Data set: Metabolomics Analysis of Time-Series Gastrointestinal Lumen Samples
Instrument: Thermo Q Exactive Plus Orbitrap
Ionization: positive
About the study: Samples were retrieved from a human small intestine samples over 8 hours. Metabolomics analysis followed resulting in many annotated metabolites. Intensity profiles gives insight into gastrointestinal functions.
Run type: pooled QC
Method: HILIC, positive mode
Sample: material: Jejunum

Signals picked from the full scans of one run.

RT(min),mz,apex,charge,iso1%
1.01,267.173,1.1e6,-,-
1.01,284.295,8.2e5,1,24
1.01,113.060,6.8e5,-,-
1.01,214.150,5.2e5,-,-
1.01,286.238,4.6e5,-,-
1.01,149.060,4.5e5,-,-
1.01,98.984,3.0e5,-,-
1.01,360.181,2.9e5,-,-
1.01,312.231,2.5e5,-,-
1.01,284.223,2.4e5,-,-
1.02,74.097,2.4e6,-,-
1.02,292.176,8.0e5,-,-
1.02,214.034,6.6e5,-,-
1.02,101.079,6.1e5,-,-
1.02,307.227,4.9e5,-,-
1.02,265.217,4.5e5,-,-
1.02,324.254,4.3e5,-,-
1.02,352.285,3.9e5,-,-
1.02,291.232,3.7e5,1,23
1.02,237.186,3.3e5,-,-
1.02,320.207,2.8e5,-,-
1.02,215.128,2.6e5,-,-
1.02,348.202,2.6e5,-,-
1.02,289.217,2.4e5,-,-
1.02,332.150,2.2e5,-,-
1.03,329.150,1.6e6,1,17
1.03,265.104,9.8e5,-,-
1.03,306.301,8.8e5,-,-
1.03,205.086,8.6e5,1,12
1.03,289.274,4.9e5,-,-
1.03,278.160,4.5e5,-,-
1.03,322.187,3.2e5,-,-
1.03,334.332,2.6e5,-,-
1.03,380.117,1.0e6,1,22
1.03,277.129,6.3e5,-,-
1.03,285.043,5.0e5,-,-
1.03,366.374,4.5e5,-,-
1.03,270.243,4.4e5,-,-
1.03,313.119,3.3e5,-,-
1.03,340.359,3.0e5,-,-
